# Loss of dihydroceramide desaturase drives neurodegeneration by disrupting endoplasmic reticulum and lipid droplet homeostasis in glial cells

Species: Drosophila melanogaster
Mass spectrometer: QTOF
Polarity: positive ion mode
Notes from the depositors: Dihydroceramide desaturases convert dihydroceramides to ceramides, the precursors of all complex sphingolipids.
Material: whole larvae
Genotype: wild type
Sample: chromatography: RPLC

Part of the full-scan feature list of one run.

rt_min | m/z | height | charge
1.13 | 1329.346 | 5.0e3 | -
1.13 | 1353.414 | 4.8e3 | -
1.13 | 1100.542 | 4.7e3 | -
1.13 | 1114.584 | 4.6e3 | -
1.13 | 1264.323 | 4.4e3 | -
1.13 | 1328.781 | 4.4e3 | -
1.13 | 1382.054 | 4.1e3 | 3
1.13 | 1530.163 | 4.0e3 | 3
1.13 | 1053.101 | 4.0e3 | -
1.13 | 1353.555 | 3.8e3 | -
1.13 | 1186.985 | 3.7e3 | -
1.13 | 1120.363 | 3.7e3 | -
1.13 | 1299.682 | 3.1e3 | 3
1.13 | 1183.331 | 8.0e3 | -
1.13 | 1186.049 | 6.9e3 | -
1.13 | 1328.854 | 6.9e3 | -
1.13 | 1185.904 | 6.3e3 | -
1.13 | 1325.688 | 6.1e3 | 2
1.13 | 1329.031 | 6.1e3 | -
1.13 | 1329.189 | 5.9e3 | -
1.13 | 1108.078 | 5.5e3 | -
1.13 | 1184.748 | 5.3e3 | 1
1.13 | 1183.858 | 4.5e3 | 2
1.13 | 1352.987 | 4.4e3 | -
1.13 | 1329.519 | 4.3e3 | -
1.13 | 1181.065 | 4.2e3 | -
1.13 | 1353.129 | 4.0e3 | -
1.13 | 1052.545 | 3.8e3 | 3
1.13 | 1187.103 | 3.5e3 | 2
1.13 | 1189.050 | 3.5e3 | -
1.13 | 1353.701 | 3.4e3 | -
1.13 | 1208.963 | 3.1e3 | -
1.13 | 1208.794 | 3.0e3 | -
1.13 | 201.103 | 2.3e3 | -
1.14 | 1379.385 | 9.8e3 | 3
1.14 | 1184.114 | 9.5e3 | 2
1.14 | 158.961 | 9.1e3 | -
1.14 | 1328.677 | 8.2e3 | 1
1.14 | 1098.149 | 6.8e3 | 1
1.14 | 1242.181 | 6.1e3 | -
1.14 | 1096.143 | 5.7e3 | -
1.14 | 1185.193 | 5.4e3 | 1
1.14 | 1264.177 | 4.7e3 | -
1.14 | 1100.775 | 4.4e3 | 2
1.14 | 1278.485 | 4.2e3 | -
1.14 | 1136.585 | 4.1e3 | -
1.14 | 1180.812 | 3.3e3 | 2
1.14 | 1106.839 | 3.1e3 | -
1.14 | 1385.395 | 3.0e3 | -
1.14 | 1035.329 | 2.9e3 | -
1.14 | 1187.452 | 2.8e3 | -
1.15 | 1099.003 | 9.1e3 | -
1.15 | 1281.502 | 8.0e3 | 1
1.15 | 1281.837 | 7.1e3 | -
1.15 | 1096.001 | 6.1e3 | -
1.15 | 1175.817 | 5.7e3 | -
1.15 | 1331.515 | 5.6e3 | -
1.15 | 1242.509 | 4.9e3 | -
1.15 | 1282.166 | 4.7e3 | -
1.15 | 1353.271 | 4.6e3 | -
1.15 | 1386.897 | 4.5e3 | -
1.15 | 1331.679 | 4.4e3 | 2
1.15 | 961.382 | 4.4e3 | 2
1.15 | 1182.329 | 4.3e3 | -
1.15 | 1052.991 | 4.3e3 | -
1.15 | 959.128 | 4.1e3 | -
1.15 | 1331.854 | 3.8e3 | 2
1.15 | 1325.524 | 3.3e3 | 3
1.15 | 1385.559 | 3.3e3 | -
1.15 | 1034.829 | 3.1e3 | 3
1.15 | 1095.715 | 3.1e3 | -
1.15 | 1284.010 | 2.6e3 | -
1.16 | 1175.566 | 6.3e3 | -
1.16 | 1016.324 | 5.8e3 | -
1.16 | 1008.816 | 5.6e3 | 2
1.16 | 1257.749 | 5.6e3 | -
1.16 | 1065.549 | 5.4e3 | -
1.16 | 1242.617 | 4.9e3 | -
1.16 | 1241.992 | 4.6e3 | -
1.16 | 1176.068 | 4.2e3 | -
1.16 | 961.505 | 4.1e3 | -
1.16 | 961.255 | 4.0e3 | 2
1.16 | 1101.154 | 3.8e3 | -
1.16 | 1100.901 | 3.4e3 | -
1.16 | 1120.259 | 3.2e3 | -
1.16 | 1106.726 | 3.1e3 | -
1.16 | 1213.781 | 3.0e3 | -
1.16 | 1186.558 | 2.8e3 | -
1.16 | 1241.395 | 2.4e3 | -
1.17 | 1219.571 | 9.6e3 | -
1.17 | 1098.860 | 8.9e3 | -
1.17 | 1219.170 | 8.0e3 | -
1.17 | 1281.170 | 7.4e3 | 2
1.17 | 1209.977 | 6.1e3 | -
1.17 | 1095.857 | 5.4e3 | -
1.17 | 1278.847 | 4.7e3 | -
1.17 | 1096.288 | 4.6e3 | -
1.17 | 1223.966 | 4.5e3 | -
1.17 | 1241.803 | 4.5e3 | -
1.17 | 1107.739 | 3.8e3 | -
